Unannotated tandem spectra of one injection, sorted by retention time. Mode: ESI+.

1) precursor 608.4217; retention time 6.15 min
peak_list = [
    (161.1380,3),
    (195.1440,3),
    (215.1839,3),
    (221.1584,3),
    (247.1734,3),
    (339.2717,4),
    (357.2820,100),
    (358.2856,28),
    (359.2892,4),
    (402.2640,4),
    (411.2681,3),
    (413.2386,5),
    (429.2337,5),
    (431.2504,16),
    (432.2532,4),
    (447.2447,22),
    (448.2454,4),
    (449.2592,42),
    (450.2628,13),
    (465.2542,6),
    (467.2700,19),
    (468.2735,5)
]

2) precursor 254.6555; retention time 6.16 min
peak_list = [
    (79.0608,47),
    (81.0772,52),
    (93.0767,56),
    (95.0929,93),
    (105.0770,74),
    (107.0920,80),
    (109.1079,53),
    (119.0929,59),
    (130.0519,62),
    (137.0599,59),
    (143.0606,47),
    (144.0685,53),
    (161.1376,51),
    (170.0837,89),
    (177.0907,50),
    (197.1067,50),
    (203.0638,62),
    (207.0597,58),
    (217.0799,76),
    (225.1377,100),
    (231.0950,46),
    (239.1007,49)
]

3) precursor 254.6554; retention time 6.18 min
peak_list = [
    (81.0785,58),
    (93.0770,51),
    (95.0922,83),
    (105.0769,62),
    (107.0915,100),
    (109.1075,45),
    (119.0920,57),
    (121.1084,40),
    (130.0530,49),
    (133.1069,42),
    (143.0597,53),
    (147.1224,43),
    (150.0687,39),
    (170.0837,53),
    (177.0913,60),
    (184.0997,61),
    (189.0497,42),
    (193.0448,39),
    (197.1056,50),
    (203.0645,69),
    (217.0792,78),
    (225.1367,76)
]

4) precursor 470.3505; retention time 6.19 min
peak_list = [
    (85.0359,26),
    (95.0924,9),
    (107.0915,7),
    (109.1077,6),
    (121.1082,11),
    (133.1080,6),
    (135.1238,10),
    (144.1075,12),
    (145.1094,6),
    (147.1228,9),
    (149.1392,5),
    (259.2122,7),
    (277.2208,26),
    (278.2209,5),
    (361.2410,10),
    (379.2505,10),
    (431.2468,5),
    (447.2472,6),
    (449.2566,6),
    (467.2737,5),
    (468.2817,6),
    (470.3505,100)
]

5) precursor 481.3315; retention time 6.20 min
peak_list = [
    (149.1017,5),
    (184.0786,2),
    (189.1303,2),
    (191.1117,1),
    (306.2818,17),
    (307.2868,6),
    (313.2172,2),
    (335.1952,3),
    (341.2141,2),
    (397.2723,10),
    (398.2799,3),
    (414.2427,2),
    (431.2500,2),
    (432.2498,3),
    (437.2644,9),
    (438.2691,2),
    (449.2610,1),
    (450.2637,5),
    (451.2610,2),
    (463.3225,2),
    (468.2722,2),
    (481.3305,100)
]

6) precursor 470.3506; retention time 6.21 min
peak_list = [
    (85.0358,31),
    (109.1072,8),
    (121.1073,11),
    (133.1076,7),
    (135.1229,19),
    (144.1080,9),
    (147.1234,8),
    (149.1383,12),
    (159.1224,8),
    (161.1401,10),
    (249.2283,7),
    (259.2082,9),
    (277.2216,27),
    (278.2226,8),
    (379.2518,11),
    (431.2500,20),
    (447.2432,17),
    (449.2604,19),
    (467.2652,8),
    (467.3146,13),
    (468.2777,8),
    (470.3512,100)
]

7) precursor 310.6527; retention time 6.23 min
peak_list = [
    (107.0918,8),
    (119.0916,9),
    (123.0506,36),
    (131.0915,9),
    (133.1077,9),
    (145.1076,13),
    (147.1246,8),
    (186.0287,15),
    (202.0221,16),
    (204.0383,14),
    (213.1696,10),
    (220.0332,33),
    (222.0482,20),
    (230.0182,15),
    (238.0434,50),
    (239.1833,11),
    (240.0595,26),
    (248.0277,51),
    (254.2065,8),
    (266.0388,100),
    (267.0394,11),
    (284.0471,10)
]

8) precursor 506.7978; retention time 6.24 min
peak_list = [
    (135.1231,11),
    (146.0664,8),
    (149.1380,9),
    (161.1380,8),
    (175.1543,10),
    (230.0190,14),
    (247.1752,8),
    (248.0274,34),
    (266.0379,100),
    (267.0400,9),
    (284.0479,15),
    (311.1557,13),
    (355.2658,85),
    (356.2706,22),
    (357.2815,45),
    (358.2828,18),
    (411.2221,9),
    (429.2361,12),
    (431.2493,11),
    (447.2462,19),
    (449.2612,27),
    (465.2571,13)
]

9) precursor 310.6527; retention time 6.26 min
peak_list = [
    (105.0776,8),
    (107.0926,9),
    (119.0914,10),
    (123.0506,29),
    (145.1071,14),
    (147.1233,11),
    (159.1235,9),
    (186.0284,13),
    (202.0226,21),
    (204.0392,15),
    (213.1691,9),
    (220.0337,35),
    (222.0470,19),
    (230.0169,23),
    (238.0439,49),
    (239.0451,8),
    (240.0578,27),
    (248.0264,61),
    (254.2055,8),
    (266.0381,100),
    (267.0419,10),
    (284.0473,19)
]

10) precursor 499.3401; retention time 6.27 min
peak_list = [
    (187.0425,2),
    (333.2444,5),
    (433.2815,3),
    (461.2923,7),
    (461.7943,5),
    (479.3143,2),
    (497.3192,47),
    (497.8071,10),
    (499.3404,100)
]

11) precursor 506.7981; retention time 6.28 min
peak_list = [
    (81.0775,11),
    (107.0926,12),
    (121.1067,11),
    (131.0782,18),
    (147.1228,17),
    (230.0168,19),
    (247.1721,11),
    (248.0269,56),
    (266.0398,79),
    (284.0467,20),
    (355.2670,100),
    (356.2694,32),
    (357.2824,46),
    (358.2822,14),
    (415.2894,12),
    (429.2350,14),
    (431.2463,20),
    (447.2420,29),
    (449.2609,28),
    (467.2693,16),
    (504.3789,15),
    (505.2947,24)
]

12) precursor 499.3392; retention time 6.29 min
peak_list = [
    (333.2449,7),
    (357.2815,3),
    (407.2805,2),
    (433.2831,4),
    (449.2561,3),
    (461.2959,18),
    (461.7939,13),
    (497.3121,65),
    (497.8069,26),
    (499.3400,100)
]

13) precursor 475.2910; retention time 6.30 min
peak_list = [
    (131.0767,17),
    (133.1078,8),
    (149.1022,32),
    (184.0784,11),
    (189.1326,13),
    (201.1018,11),
    (240.1053,14),
    (306.2832,26),
    (395.2295,9),
    (413.2386,30),
    (414.2413,12),
    (431.2511,55),
    (432.2507,14),
    (439.2825,28),
    (439.7805,12),
    (440.2858,8),
    (447.2473,11),
    (449.2607,87),
    (450.2628,22),
    (467.2704,38),
    (473.3214,22),
    (475.2909,100)
]

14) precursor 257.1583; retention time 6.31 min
peak_list = [
    (81.0774,31),
    (91.0611,25),
    (93.0772,33),
    (95.0919,37),
    (105.0756,26),
    (107.0933,39),
    (109.1085,35),
    (119.0910,27),
    (121.1086,30),
    (130.0516,25),
    (135.1226,23),
    (137.0608,26),
    (143.0618,32),
    (147.1231,26),
    (170.0832,62),
    (171.0898,24),
    (177.0916,30),
    (184.0995,30),
    (193.0436,25),
    (197.1077,42),
    (217.0814,29),
    (225.1368,100)
]

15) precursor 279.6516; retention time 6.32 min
peak_list = [
    (79.0657,16),
    (81.0784,19),
    (86.1017,24),
    (105.0783,19),
    (107.0930,19),
    (109.1081,24),
    (125.0057,71),
    (131.0904,15),
    (133.1075,28),
    (147.1233,25),
    (149.1365,17),
    (154.9470,22),
    (162.9529,18),
    (181.0332,15),
    (184.0790,100),
    (198.9743,15),
    (204.1128,17),
    (207.1301,20),
    (216.9838,28),
    (225.1362,35),
    (226.1412,16),
    (240.1028,31)
]

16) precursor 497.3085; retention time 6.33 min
peak_list = [
    (124.0467,4),
    (131.0771,6),
    (184.0811,11),
    (201.0987,4),
    (209.1242,3),
    (331.2322,3),
    (333.2497,9),
    (335.1949,3),
    (353.2084,5),
    (357.2826,5),
    (367.2153,5),
    (431.2530,7),
    (433.2817,6),
    (449.2603,13),
    (461.2949,22),
    (461.7919,10),
    (462.3002,8),
    (467.2685,4),
    (479.3147,4),
    (494.3168,3),
    (495.3091,36),
    (497.3080,100)
]

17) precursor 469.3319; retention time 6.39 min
peak_list = [
    (85.0367,5),
    (93.0783,3),
    (95.0933,3),
    (104.1143,3),
    (133.1068,3),
    (135.1245,6),
    (137.0665,3),
    (144.1081,3),
    (147.1205,3),
    (149.1015,3),
    (161.1380,3),
    (277.2204,8),
    (357.2791,4),
    (361.2366,5),
    (383.2581,4),
    (431.2546,3),
    (432.2614,3),
    (447.2502,4),
    (449.2621,7),
    (467.2773,5),
    (467.3142,11),
    (469.3301,100)
]

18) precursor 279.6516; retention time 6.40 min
peak_list = [
    (81.0773,9),
    (86.1039,20),
    (95.0933,11),
    (104.1134,52),
    (112.9985,20),
    (118.9275,10),
    (125.0057,33),
    (131.0078,25),
    (136.9370,22),
    (139.0387,10),
    (149.0178,14),
    (154.9463,24),
    (162.9527,15),
    (172.9575,10),
    (180.9625,22),
    (184.0789,100),
    (190.9681,16),
    (198.9730,26),
    (210.9710,7),
    (216.9839,27),
    (225.1362,12),
    (228.9835,18)
]

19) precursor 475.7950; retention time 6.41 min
peak_list = [
    (104.1129,20),
    (125.0064,10),
    (184.0784,92),
    (240.1019,31),
    (271.1476,10),
    (280.1541,45),
    (289.1580,26),
    (306.2863,12),
    (337.2080,42),
    (337.2783,19),
    (395.2316,10),
    (413.2383,43),
    (414.2399,18),
    (431.2497,100),
    (432.2551,27),
    (447.2447,15),
    (449.2602,93),
    (450.2618,45),
    (467.2727,47),
    (468.2752,14),
    (473.1973,28),
    (475.7922,17)
]

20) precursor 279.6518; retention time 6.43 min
peak_list = [
    (86.1036,15),
    (95.0916,7),
    (104.1135,49),
    (112.9976,25),
    (125.0045,22),
    (131.0077,20),
    (133.1082,8),
    (136.9369,23),
    (139.0374,8),
    (149.0174,13),
    (154.9466,20),
    (161.1380,7),
    (162.9513,9),
    (172.9566,22),
    (180.9622,21),
    (184.0795,100),
    (190.9673,16),
    (198.9731,28),
    (210.9749,10),
    (216.9839,24),
    (225.1366,16),
    (228.9830,8)
]

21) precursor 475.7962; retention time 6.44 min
peak_list = [
    (104.1139,22),
    (149.1010,11),
    (158.0433,13),
    (167.0493,11),
    (184.0789,52),
    (189.1328,10),
    (240.1051,23),
    (280.1537,44),
    (289.1578,17),
    (337.2079,27),
    (337.2805,12),
    (395.2248,11),
    (413.2377,45),
    (414.2375,15),
    (431.2498,74),
    (447.2436,11),
    (449.2581,100),
    (450.2650,37),
    (467.2723,47),
    (468.2728,18),
    (473.2015,16),
    (473.3624,14)
]

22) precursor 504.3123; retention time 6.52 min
peak_list = [
    (81.0768,2),
    (131.0772,11),
    (180.0779,2),
    (181.0866,2),
    (184.0775,3),
    (194.1134,3),
    (195.0085,2),
    (201.1018,6),
    (230.1232,5),
    (252.1465,2),
    (259.1395,4),
    (327.1880,2),
    (385.2213,2),
    (449.2576,3),
    (468.3014,25),
    (468.8022,18),
    (469.3046,5),
    (484.3431,2),
    (501.3534,8),
    (502.3183,2),
    (502.3589,10),
    (504.3123,100)
]

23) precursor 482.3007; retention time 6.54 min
peak_list = [
    (121.1063,3),
    (131.0771,9),
    (149.1030,11),
    (149.1380,4),
    (174.0969,3),
    (181.0878,5),
    (184.0788,3),
    (201.1028,5),
    (215.1845,3),
    (230.1215,4),
    (308.2987,34),
    (309.3018,6),
    (317.2509,3),
    (397.2756,4),
    (446.2879,27),
    (446.7924,13),
    (463.2892,5),
    (464.2845,5),
    (465.2984,3),
    (479.2755,3),
    (480.2810,3),
    (482.2990,100)
]

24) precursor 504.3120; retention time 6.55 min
peak_list = [
    (103.0841,3),
    (104.1155,2),
    (107.0926,2),
    (125.0062,2),
    (131.0780,5),
    (147.1237,2),
    (153.0694,2),
    (165.0936,2),
    (184.0772,4),
    (187.1504,2),
    (195.0065,2),
    (201.1011,5),
    (230.1226,5),
    (259.1447,4),
    (333.1914,2),
    (468.2996,31),
    (468.8044,14),
    (469.3110,7),
    (501.2799,2),
    (501.3575,11),
    (502.3619,9),
    (504.3134,100)
]

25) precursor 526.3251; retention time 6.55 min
peak_list = [
    (103.0822,2),
    (126.0289,1),
    (131.0769,9),
    (133.1078,1),
    (142.0328,3),
    (157.1076,1),
    (165.0979,5),
    (201.1033,4),
    (223.1351,2),
    (230.1236,3),
    (255.1398,1),
    (259.1424,2),
    (461.3273,1),
    (469.2646,1),
    (490.3166,25),
    (490.7528,2),
    (490.8166,21),
    (491.3208,6),
    (491.8155,1),
    (523.3347,2),
    (524.3397,1),
    (526.3254,100)
]

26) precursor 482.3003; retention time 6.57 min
peak_list = [
    (103.0476,3),
    (123.1262,3),
    (126.0325,3),
    (131.0812,4),
    (149.1008,7),
    (175.1406,3),
    (184.0818,3),
    (194.1111,5),
    (201.0997,4),
    (201.1721,6),
    (215.1820,3),
    (256.1670,3),
    (259.1384,3),
    (308.2982,39),
    (309.3019,10),
    (333.2447,3),
    (419.2384,3),
    (446.2838,20),
    (446.7893,9),
    (463.2695,3),
    (479.2733,4),
    (482.3008,100)
]

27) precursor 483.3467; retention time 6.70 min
peak_list = [
    (135.1241,1),
    (149.0959,1),
    (215.1861,1),
    (308.2975,2),
    (309.3058,1),
    (331.2290,1),
    (333.2408,1),
    (339.2892,2),
    (397.2698,1),
    (398.2741,1),
    (446.2954,1),
    (463.2922,1),
    (465.2989,1),
    (480.2786,1),
    (481.2952,9),
    (481.3300,12),
    (483.3464,100)
]

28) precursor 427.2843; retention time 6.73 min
peak_list = [
    (81.0761,3),
    (85.0362,10),
    (95.0924,3),
    (109.1078,4),
    (119.0929,2),
    (121.1074,4),
    (149.1021,38),
    (149.1395,4),
    (150.1034,4),
    (159.1242,4),
    (161.1382,2),
    (175.1164,3),
    (189.1328,11),
    (201.1325,2),
    (203.1493,4),
    (337.2116,9),
    (338.2107,3),
    (355.2183,10),
    (424.3468,7),
    (425.2943,2),
    (425.3492,8),
    (427.2852,100)
]

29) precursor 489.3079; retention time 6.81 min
peak_list = [
    (107.0924,3),
    (119.0936,2),
    (121.1035,2),
    (122.0316,3),
    (131.0770,5),
    (135.1233,2),
    (145.1069,2),
    (164.0425,3),
    (173.0892,2),
    (181.0862,3),
    (230.1186,4),
    (259.1472,2),
    (415.2326,2),
    (429.2856,2),
    (431.2095,3),
    (453.2953,18),
    (453.7975,14),
    (469.3356,2),
    (486.3701,12),
    (487.3058,6),
    (487.3768,33),
    (489.3067,100)
]

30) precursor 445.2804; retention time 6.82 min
peak_list = [
    (95.0922,8),
    (121.1058,17),
    (135.0869,7),
    (135.1237,12),
    (147.1211,9),
    (149.1024,36),
    (151.0823,10),
    (161.1386,7),
    (165.0923,8),
    (175.1193,10),
    (181.0858,12),
    (189.1335,20),
    (194.1128,8),
    (199.1557,9),
    (201.1012,28),
    (223.1338,11),
    (259.1415,9),
    (288.1614,7),
    (409.2714,34),
    (409.7720,21),
    (425.3409,15),
    (445.2802,100)
]

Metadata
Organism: Mus musculus
MS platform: impact
Material: feces
Method: LC-MS C18 positive ESI, maXis Impact
Infection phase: post
Health: Chagas disease (infected)
Latitude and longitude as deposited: 32.84 N, 117.26 W
Treatment: Trypanosoma cruzi infection (CL+Luc)
Extract: 50% methanol
Time: day 49 post-infection
Repository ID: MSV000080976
